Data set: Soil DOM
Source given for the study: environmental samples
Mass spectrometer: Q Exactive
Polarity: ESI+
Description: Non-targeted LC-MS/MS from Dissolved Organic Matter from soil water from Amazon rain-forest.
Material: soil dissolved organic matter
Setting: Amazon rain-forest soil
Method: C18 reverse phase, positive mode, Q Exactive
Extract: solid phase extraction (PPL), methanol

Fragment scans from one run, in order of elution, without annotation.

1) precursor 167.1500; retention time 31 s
84.959 (100), 102.970 (27), 120.980 (16), 143.996 (8), 167.154 (48)

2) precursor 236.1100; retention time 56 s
159.065 (100), 218.116 (9)

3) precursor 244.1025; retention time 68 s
119.052 (41), 135.047 (17), 199.045 (100), 244.106 (13)

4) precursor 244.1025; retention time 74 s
119.052 (16), 135.047 (59), 199.045 (100)

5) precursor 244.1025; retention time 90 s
135.047 (66), 199.045 (100)

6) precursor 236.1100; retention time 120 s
159.065 (100)

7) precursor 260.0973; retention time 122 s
122.059 (13), 126.055 (54), 154.866 (14), 168.066 (54), 181.149 (15), 200.220 (14), 223.090 (12), 233.934 (13), 260.099 (100)

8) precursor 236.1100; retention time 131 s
159.065 (100)

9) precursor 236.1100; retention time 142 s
159.065 (100), 190.085 (4)

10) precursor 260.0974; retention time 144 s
117.934 (9), 240.006 (9), 260.097 (100)

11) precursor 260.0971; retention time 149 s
126.042 (8), 242.115 (11), 244.129 (10), 260.094 (100)

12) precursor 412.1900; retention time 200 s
243.101 (13), 245.116 (14), 261.111 (13), 269.116 (13), 271.096 (32), 289.106 (13), 295.131 (13), 303.121 (15), 313.107 (13), 313.142 (14), 315.121 (21), 331.116 (52), 331.153 (24), 335.113 (24), 341.138 (24), 349.127 (45), 359.109 (53), 359.148 (33), 377.120 (100), 377.166 (53), 395.133 (77), 395.172 (22)

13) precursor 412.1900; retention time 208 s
239.107 (10), 241.121 (10), 243.099 (12), 253.121 (11), 285.111 (22), 285.145 (10), 287.126 (20), 289.105 (24), 303.121 (22), 313.106 (26), 313.142 (22), 331.116 (40), 331.153 (19), 341.101 (16), 341.138 (19), 349.127 (42), 359.109 (46), 359.148 (28), 377.120 (100), 377.166 (34), 395.131 (59), 395.171 (20)

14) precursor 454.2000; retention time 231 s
199.111 (13), 241.122 (15), 243.101 (23), 285.112 (23), 299.127 (14), 309.110 (13), 311.127 (29), 313.107 (13), 313.142 (24), 327.120 (12), 337.141 (14), 345.133 (14), 355.115 (26), 355.153 (39), 373.127 (54), 373.165 (15), 391.137 (32), 401.120 (38), 401.165 (54), 419.128 (100), 419.171 (29), 437.143 (62)

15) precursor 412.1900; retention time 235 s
245.116 (17), 271.095 (19), 285.111 (26), 285.147 (19), 287.127 (22), 289.106 (27), 303.121 (18), 313.106 (20), 313.141 (28), 317.137 (19), 331.116 (40), 331.153 (28), 341.137 (24), 349.127 (52), 349.164 (18), 359.113 (46), 359.148 (54), 377.119 (100), 377.165 (49), 395.128 (67), 395.171 (27), 412.191 (35)

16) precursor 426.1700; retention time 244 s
239.106 (19), 257.116 (23), 267.100 (18), 283.131 (17), 285.110 (23), 303.121 (19), 317.138 (19), 327.121 (27), 331.116 (19), 345.132 (46), 349.128 (17), 355.116 (18), 355.153 (17), 363.141 (39), 373.122 (46), 373.167 (34), 391.099 (16), 391.137 (100), 391.177 (24), 409.147 (61), 409.189 (16), 426.176 (20)

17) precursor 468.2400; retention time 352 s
123.080 (5), 135.080 (5), 137.096 (5), 149.095 (5), 215.107 (5), 296.126 (5), 327.157 (7), 341.174 (5), 345.130 (5), 352.187 (8), 369.169 (5), 373.164 (5), 387.140 (7), 387.183 (11), 397.162 (5), 405.152 (8), 415.171 (10), 421.246 (100), 433.144 (11), 433.191 (13), 451.154 (6), 451.203 (5)

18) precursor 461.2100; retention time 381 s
95.049 (71), 95.085 (76), 105.069 (72), 109.064 (85), 119.085 (83), 121.064 (75), 121.101 (98), 135.080 (79), 147.080 (96), 149.096 (100), 159.117 (76), 165.091 (76), 173.095 (68), 175.075 (76), 175.110 (72), 189.090 (78), 201.090 (68), 239.107 (67), 325.180 (64), 397.202 (83), 429.149 (73), 443.167 (67)

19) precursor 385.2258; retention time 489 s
327.185 (34), 370.203 (81), 385.228 (100)

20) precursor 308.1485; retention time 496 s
116.052 (40), 172.115 (32), 204.087 (2), 308.149 (100)

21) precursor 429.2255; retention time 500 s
93.069 (24), 107.085 (16), 119.086 (43), 121.064 (19), 121.101 (30), 135.080 (18), 137.096 (19), 147.080 (16), 153.091 (52), 163.110 (19), 165.090 (100), 171.115 (17), 193.086 (19), 217.122 (21), 231.136 (17), 259.131 (17), 341.212 (15), 365.209 (26), 369.205 (54), 383.221 (86), 393.202 (20), 411.213 (64)

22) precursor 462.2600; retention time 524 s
135.043 (100), 220.132 (23), 248.127 (33)

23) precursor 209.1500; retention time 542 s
84.959 (38), 85.963 (6), 102.970 (8), 120.980 (4), 125.986 (5), 126.989 (2), 143.996 (11), 145.000 (6), 150.065 (2), 194.129 (3), 209.153 (100)

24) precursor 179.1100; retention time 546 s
79.985 (5), 111.145 (5), 118.066 (5), 120.052 (9), 133.064 (9), 143.937 (6), 151.075 (100), 153.154 (7)

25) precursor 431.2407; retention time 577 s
93.069 (29), 107.085 (35), 119.085 (34), 121.101 (43), 135.080 (50), 149.096 (21), 163.111 (100), 165.090 (77), 167.106 (32), 187.111 (22), 193.085 (59), 201.127 (30), 219.137 (31), 223.131 (34), 241.123 (19), 353.212 (21), 367.225 (40), 371.221 (52), 385.236 (89), 395.219 (38), 413.231 (55), 431.245 (50)

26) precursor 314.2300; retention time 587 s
93.070 (82), 95.085 (98), 200.070 (100), 247.972 (69), 279.230 (100)

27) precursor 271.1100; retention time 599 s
225.072 (10), 239.088 (16), 254.111 (100), 271.114 (81)

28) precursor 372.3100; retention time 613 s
90.976 (5), 233.035 (6), 327.077 (100), 355.228 (4)

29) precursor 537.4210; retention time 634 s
281.295 (9), 282.278 (25), 299.303 (3), 505.394 (4), 537.421 (100)

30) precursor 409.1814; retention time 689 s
116.052 (71), 172.115 (100), 204.087 (23)
